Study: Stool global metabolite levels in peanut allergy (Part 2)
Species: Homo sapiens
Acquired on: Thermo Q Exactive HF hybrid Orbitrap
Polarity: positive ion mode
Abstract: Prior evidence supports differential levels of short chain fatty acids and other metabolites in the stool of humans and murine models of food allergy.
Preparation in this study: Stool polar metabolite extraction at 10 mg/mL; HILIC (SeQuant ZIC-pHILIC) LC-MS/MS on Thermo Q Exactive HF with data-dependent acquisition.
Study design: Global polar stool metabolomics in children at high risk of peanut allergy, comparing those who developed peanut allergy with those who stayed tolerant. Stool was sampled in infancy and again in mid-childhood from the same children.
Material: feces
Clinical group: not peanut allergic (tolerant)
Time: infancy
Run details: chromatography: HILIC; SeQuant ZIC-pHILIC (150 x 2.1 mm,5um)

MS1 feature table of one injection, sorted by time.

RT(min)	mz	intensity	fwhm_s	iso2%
6.41	229.1552	2.2e5	27	-
6.41	176.0297	1.7e5	10	-
6.41	230.1032	1.3e5	48	-
6.41	219.3437	1.3e5	9	-
6.41	176.1142	1.3e5	19	-
6.41	300.1458	1.2e5	20	-
6.41	220.8969	1.2e5	9	-
6.41	226.1276	9.7e4	14	-
6.41	232.1175	9.6e4	11	-
6.41	190.1442	9.4e4	15	-
6.41	246.1249	9.4e4	22	-
6.41	272.1869	9.0e4	19	-
6.41	207.0880	8.9e4	10	-
6.41	100.1127	8.1e4	16	-
6.41	239.1400	8.0e4	22	-
6.41	112.0762	8.0e4	30	-
6.41	216.1235	7.3e4	24	-
6.41	208.0809	7.2e4	16	-
6.41	253.1194	6.4e4	7	-
6.44	172.0972	4.7e5	28	-
6.44	177.1023	4.2e5	13	-
6.44	288.1241	4.1e5	28	-
6.44	204.0872	3.3e5	20	-
6.44	136.0622	3.0e5	12	-
6.44	246.1459	2.6e5	20	-
6.44	168.0660	1.7e5	24	-
6.44	253.1498	1.6e5	17	-
6.44	300.1429	1.5e5	21	-
6.44	146.0605	1.3e5	12	-
6.44	231.0838	1.2e5	12	-
6.44	245.0957	1.1e5	16	-
6.44	70.0659	9.0e4	10	-
6.44	227.0480	8.8e4	17	-
6.44	217.1077	7.4e4	18	-
6.44	180.1020	7.4e4	10	-
6.44	208.0970	7.2e4	20	-
6.44	167.0818	6.6e4	16	-
6.44	268.1279	6.6e4	6	-
6.46	198.0740	2.6e5	16	-
6.46	217.1190	2.0e5	6	-
6.46	146.9808	2.0e5	24	-
6.46	227.0489	1.2e5	17	-
6.46	435.2577	1.2e5	27	-
6.46	593.1296	1.2e5	37	-
6.46	226.2283	1.1e5	10	-
6.46	327.0098	8.7e4	10	-
6.46	346.2241	8.3e4	18	-
6.46	208.0611	7.9e4	13	-
6.49	246.1439	2.4e5	17	-
6.49	131.0707	2.4e5	9	-
6.49	152.1287	1.7e5	15	-
6.49	138.0497	1.6e5	18	-
6.49	159.0852	1.6e5	7	-
6.49	237.0863	1.4e5	16	-
6.49	192.0663	1.3e5	7	-
6.49	505.2919	1.3e5	21	-
6.49	275.0763	1.2e5	9	-
6.49	290.1701	1.0e5	25	-
6.49	143.0707	8.2e4	7	-
6.51	433.2388	4.6e5	21	-
6.51	253.0940	4.1e5	20	-
6.51	147.0848	3.5e5	6	-
6.51	588.1748	3.1e5	49	-
6.51	333.1752	2.7e5	13	-
6.51	216.1432	1.5e5	6	-
6.51	229.1557	1.1e5	6	-
6.51	275.0740	1.0e5	10	-
6.51	70.0660	8.6e4	6	-
6.51	374.2267	8.5e4	23	-
6.51	593.1362	8.4e4	20	-
6.51	253.1178	8.1e4	20	-
6.51	261.0962	7.8e4	19	-
6.51	232.1186	7.6e4	13	-
6.51	301.0909	7.4e4	10	-
6.51	99.0560	7.3e4	9	-
6.51	391.2858	7.0e4	13	-
6.51	347.1911	6.8e4	15	-
6.53	433.2349	5.1e5	31	-
6.53	131.0706	2.3e5	11	-
6.53	158.1180	2.1e5	17	-
6.53	203.1026	2.1e5	18	-
6.53	172.1085	2.0e5	15	-
6.53	227.0520	1.8e5	27	-
6.53	344.2087	1.3e5	10	-
6.53	215.1036	9.3e4	7	-
6.53	112.0873	9.0e4	21	-
6.53	226.1294	8.9e4	12	-
6.53	346.2204	7.4e4	26	-
6.53	301.0883	7.0e4	13	-
6.53	218.1398	6.8e4	13	-
6.53	192.0872	6.4e4	12	-
6.56	255.1440	3.1e5	20	-
6.56	206.1025	2.5e5	29	-
6.56	333.1783	2.2e5	17	-
6.56	258.1348	1.4e5	26	-
6.56	218.1028	9.3e4	35	-
6.56	112.0398	8.0e4	9	-
6.56	276.1551	6.4e4	8	-
6.58	253.0921	4.2e5	17	-
6.58	202.1445	1.1e5	18	-
6.58	196.0834	7.4e4	17	-
6.58	178.1075	6.9e4	8	-
6.60	366.1536	2.9e5	16	-
6.60	416.2146	2.9e5	20	-
6.60	255.1461	2.5e5	26	-
6.60	439.1296	1.9e5	22	-
6.60	289.1491	1.8e5	15	-
6.60	132.1025	1.6e5	17	-
6.60	289.1522	1.6e5	14	-
6.60	205.0711	1.3e5	14	-
6.60	434.2377	1.1e5	30	-
6.60	167.0702	9.8e4	12	-
6.60	168.0330	9.6e4	11	-
6.60	259.1413	9.5e4	4	-
6.60	352.1134	8.9e4	6	-
6.60	146.1132	7.7e4	17	-
6.63	588.1807	2.6e5	43	-
6.63	254.1247	1.5e5	18	-
6.63	503.2450	1.2e5	11	-
6.63	204.0876	1.1e5	9	-
6.63	190.1273	8.5e4	15	-
6.63	550.1881	8.3e4	9	-
6.63	138.0433	6.8e4	6	-
6.66	74.0608	3.7e5	14	-
6.66	366.1501	3.5e5	14	-
6.66	112.0511	3.1e5	7	-
6.66	114.0911	3.0e5	21	-
6.66	114.0225	2.1e5	17	-
6.66	139.0184	2.1e5	12	-
6.66	118.0868	2.0e5	23	-
6.66	114.0801	1.9e5	20	-
6.66	113.7786	1.7e5	20	-
6.66	258.1325	1.6e5	30	-
6.66	113.7774	1.6e5	25	-
6.66	194.0849	1.3e5	20	-
6.66	259.1386	1.2e5	13	-
6.66	188.0638	1.0e5	7	-
6.66	234.1328	9.0e4	11	-
6.66	550.1845	8.9e4	12	-
6.66	453.0987	8.4e4	24	-
6.66	362.2314	7.5e4	8	-
6.66	256.1648	7.0e4	16	-
6.68	416.2108	3.9e5	25	-
6.68	136.0485	3.8e5	16	-
6.68	114.0789	2.9e5	22	-
6.68	254.1228	1.8e5	30	-
6.68	114.3566	1.6e5	19	-
6.68	114.0538	1.6e5	14	-
6.68	252.2443	1.3e5	13	-
6.68	296.1354	1.2e5	18	-
6.68	296.1325	1.2e5	27	-
6.68	325.1521	1.1e5	17	-
6.68	662.2017	9.2e4	8	-
6.68	603.2612	9.0e4	17	-
6.68	325.1549	8.9e4	15	-
6.68	133.0689	8.6e4	10	-
6.68	319.1414	7.7e4	11	-
6.68	178.1080	7.7e4	11	-
6.68	146.0499	7.6e4	16	-
6.68	166.0345	7.2e4	13	-
6.71	228.1279	4.6e5	11	-
6.71	240.0876	4.5e5	19	-
6.71	203.1029	3.4e5	20	-
6.71	440.1552	2.6e5	26	-
6.71	529.2045	1.9e5	11	-
6.71	257.1846	1.5e5	17	-
6.71	432.3364	1.3e5	13	-
6.71	167.0697	1.2e5	14	-
6.71	90.0920	1.2e5	23	-
6.71	113.8002	1.1e5	16	-
6.71	846.3095	1.1e5	11	-
6.71	202.1436	1.0e5	13	-
6.71	432.0124	9.8e4	23	-
6.71	100.0400	9.5e4	10	-
6.71	114.3340	8.8e4	16	-
6.71	799.2096	8.8e4	5	-
6.71	210.0879	8.6e4	7	-
6.71	129.0664	8.4e4	16	-
6.71	391.1457	8.1e4	21	-
6.71	453.1025	8.1e4	16	-
6.71	439.1583	7.9e4	23	-
6.71	107.8813	6.9e4	15	-
6.71	166.1115	6.7e4	10	-
6.74	112.0511	5.0e5	9	-
6.74	219.1345	3.8e5	8	-
6.74	142.0697	1.7e5	19	-
6.74	228.1230	1.5e5	10	-
6.74	194.0852	1.4e5	9	-
6.74	174.0225	1.0e5	11	-
6.74	257.1871	1.0e5	14	-
6.74	248.0646	8.2e4	8	-
6.76	215.1397	4.4e5	23	-
6.76	227.0535	2.4e5	22	-
6.76	415.1470	2.4e5	46	-
6.76	152.1286	1.8e5	31	-
6.76	205.0715	1.8e5	14	-
6.76	170.0818	1.4e5	20	-
6.76	379.1214	1.3e5	33	-
6.76	208.0640	1.2e5	14	-
6.76	234.1345	1.2e5	19	-
6.76	174.0218	1.1e5	11	-
6.76	451.1570	1.1e5	8	-
6.76	180.1595	1.1e5	6	-
6.76	114.0831	1.1e5	13	-
6.76	185.0926	1.0e5	14	-
6.76	518.2106	9.9e4	12	-
6.76	189.0871	9.3e4	9	-
6.76	117.0663	8.0e4	10	-
6.76	153.0551	7.7e4	20	-
6.76	113.6877	7.6e4	8	-
6.76	182.1030	7.1e4	13	-
6.79	185.1112	5.2e5	17	-
6.79	685.1781	4.5e5	20	-
6.79	681.2262	4.1e5	33	-
6.79	777.2269	3.5e5	23	-
6.79	454.1691	3.0e5	14	-
6.79	440.1589	2.4e5	14	-
6.79	415.1423	2.2e5	23	-
6.79	188.0923	2.1e5	17	-
6.79	95.0610	1.7e5	11	-
6.79	344.2055	1.6e5	32	-
6.79	114.3569	1.3e5	11	-
6.79	267.0987	1.2e5	20	-
6.79	114.0848	1.2e5	19	-
6.79	156.1023	1.0e5	22	-
6.79	148.0972	1.0e5	6	-
6.79	218.1385	9.8e4	11	-
6.79	125.0715	9.1e4	14	-
6.79	234.0782	8.8e4	14	-
6.79	114.0486	8.7e4	20	-
6.79	431.2197	8.5e4	19	-
6.79	405.1601	6.5e4	10	-
6.82	454.1644	3.3e5	12	-
6.82	85.0516	2.1e5	15	-
6.82	227.0849	2.0e5	17	-
6.82	267.0962	1.8e5	17	-
6.82	114.1111	1.4e5	25	-
6.82	379.1253	1.4e5	16	-
6.82	340.1425	1.3e5	11	-
6.82	114.0811	1.0e5	20	-
6.82	114.0231	1.0e5	11	-
6.82	218.1034	1.0e5	13	-
6.82	327.0076	8.0e4	14	-
6.82	346.1957	7.7e4	33	-
6.82	262.1798	6.9e4	19	-
6.84	398.1356	3.7e5	17	-
6.84	175.1078	2.7e5	16	-
6.84	219.1347	1.9e5	11	-
6.84	778.2275	1.2e5	23	-
6.84	186.0765	1.2e5	11	-
6.84	112.0760	1.2e5	8	-
6.84	141.0912	1.1e5	17	-
6.84	149.0810	1.1e5	6	-
6.84	168.0151	1.1e5	12	-
6.84	72.0452	9.9e4	9	-
6.84	180.0657	9.1e4	8	-
6.84	491.2794	8.6e4	9	-
6.84	252.1422	7.3e4	11	-
6.84	640.2189	7.0e4	8	-
6.87	511.1615	3.6e5	29	-
6.87	241.1537	2.7e5	22	-
6.87	118.0867	1.5e5	44	-
6.87	772.2712	1.4e5	20	-
6.87	236.1140	1.1e5	28	-
6.87	166.1086	1.1e5	34	-
6.87	432.0072	1.1e5	23	-
6.87	431.2229	8.6e4	13	-
6.87	852.2704	8.5e4	8	-
6.87	112.0875	8.4e4	16	-
6.87	111.0559	7.7e4	16	-
6.89	506.2108	5.2e5	26	-
6.89	274.0907	1.6e5	25	-
6.89	159.0849	1.2e5	11	-
6.89	208.1184	9.7e4	14	-
6.89	236.1115	9.4e4	18	-
6.89	755.2634	9.4e4	23	-
6.89	529.2219	9.0e4	12	-
6.89	780.2582	8.2e4	17	-
6.89	278.1155	7.7e4	22	-
6.89	317.1811	7.1e4	14	-
6.89	518.2055	7.0e4	9	-
6.89	163.0798	6.9e4	25	-
6.89	193.0976	6.8e4	14	-
6.89	150.0762	6.4e4	12	-
6.92	222.0866	2.1e5	14	-
6.92	358.2560	1.9e5	12	-
6.92	166.1245	1.9e5	9	-
6.92	341.1064	1.3e5	12	-
6.92	204.0873	1.2e5	37	-
6.92	117.0551	9.9e4	14	-
6.92	234.0866	8.9e4	6	-
6.92	183.0768	8.6e4	20	-
6.92	360.2105	6.9e4	5	-
6.92	279.1079	6.5e4	20	-
6.95	229.1550	4.8e5	13	-
6.95	90.0557	2.3e5	40	-
6.95	177.1126	2.0e5	19	-
6.95	407.2233	1.7e5	27	-
6.95	759.2161	1.3e5	26	-
6.95	215.1032	1.0e5	14	-
6.95	250.1277	8.2e4	17	-
6.95	111.0815	7.6e4	6	-
6.95	188.0320	7.3e4	14	-
6.95	132.0383	6.5e4	14	-
6.97	685.1819	4.9e5	17	-
6.97	511.1664	2.9e5	12	-
6.97	590.2492	2.8e5	17	-
6.97	134.0817	2.7e5	9	-
6.97	148.0396	2.5e5	9	-
6.97	241.1556	2.4e5	40	-
6.97	164.0923	2.3e5	30	-
6.97	144.0661	2.3e5	9	-
6.97	177.1122	2.3e5	15	-
6.97	153.9993	2.0e5	15	-
6.97	176.0716	2.0e5	12	-
6.97	581.2251	1.7e5	18	-
6.97	274.0933	1.4e5	23	-
6.97	208.0646	1.3e5	14	-
6.97	118.0655	1.3e5	15	-
6.97	331.1306	1.2e5	11	-
6.97	178.0535	1.2e5	16	-
6.97	115.0586	1.2e5	22	-
6.97	190.0501	1.0e5	15	-
6.97	654.2626	9.3e4	9	-
6.97	256.0803	8.9e4	20	-
6.97	190.0864	7.7e4	17	-
6.97	105.0663	7.7e4	11	-
6.97	99.0447	7.5e4	12	-
6.97	232.1184	7.2e4	14	-
6.97	130.0867	6.8e4	40	-
7.00	754.2610	3.1e5	31	-
7.00	126.0666	2.8e5	14	-
7.00	358.0148	2.0e5	9	-
7.00	222.0882	1.8e5	22	-
7.00	132.1023	1.8e5	19	-
7.00	331.1282	1.6e5	14	-
7.00	256.0826	1.3e5	20	-
7.00	167.1313	1.3e5	19	-
7.00	141.0915	1.3e5	17	-
7.00	176.1569	9.0e4	14	-
7.00	244.0277	8.3e4	20	-
7.00	202.2280	7.8e4	14	-
7.00	149.0601	6.9e4	6	-
7.00	184.1642	6.8e4	20	-
7.00	365.1829	6.6e4	8	-
7.00	234.0883	6.5e4	12	-
7.02	103.0548	2.5e5	17	-
7.02	342.1990	2.3e5	13	-
7.02	93.0551	1.1e5	20	-
7.02	309.1288	9.0e4	21	-
7.02	128.1018	9.0e4	12	-
7.02	828.2764	8.4e4	14	-
7.02	159.1020	8.3e4	14	-
7.02	360.2126	6.9e4	8	-
7.02	341.1582	6.5e4	12	-
7.02	154.0502	6.4e4	12	-
7.05	134.0819	2.0e5	8	-
7.05	132.1024	1.9e5	27	-
7.05	236.1846	1.8e5	81	-
7.05	75.0448	1.7e5	12	-
7.05	168.0907	1.5e5	19	-
7.05	278.1180	1.1e5	11	-
7.05	207.1133	1.1e5	14	-
7.05	119.0709	1.1e5	14	-
7.05	139.0022	9.4e4	11	-
7.07	332.1716	5.1e5	14	-
7.07	229.1553	4.9e5	11	-
7.07	148.0397	2.3e5	9	-
7.07	302.1259	2.2e5	11	-
7.07	434.1788	1.9e5	11	-
7.07	342.1962	1.8e5	19	-
7.07	407.2190	1.7e5	28	-
7.07	180.0659	1.4e5	8	-
7.07	150.0767	1.4e5	14	-
7.07	213.1060	9.7e4	20	-
7.07	194.0846	9.7e4	8	-
7.07	234.1335	9.4e4	14	-
7.07	144.0811	9.2e4	17	-
7.07	247.1674	7.8e4	30	-
7.07	457.1809	7.6e4	6	-
7.07	314.1436	7.5e4	16	-
7.07	159.0281	7.4e4	6	-
7.07	532.2035	6.8e4	13	-
7.07	116.0905	6.6e4	14	-
7.10	149.0813	4.1e5	24	-
7.10	302.1233	2.0e5	12	-
7.10	298.1122	1.6e5	24	-
7.10	90.0557	1.5e5	12	-
7.10	131.0708	1.4e5	17	-
7.10	215.1031	1.2e5	16	-
7.10	131.0497	1.1e5	14	-
7.10	359.7518	1.0e5	4	-
7.10	359.2644	9.8e4	4	-
7.10	455.1850	8.8e4	11	-
7.10	156.0659	8.3e4	18	-
7.10	87.0446	7.6e4	27	-
7.10	164.0380	7.6e4	8	-
7.10	113.1078	6.3e4	6	-
7.12	241.1285	4.5e5	21	-
7.12	258.1541	2.7e5	22	-
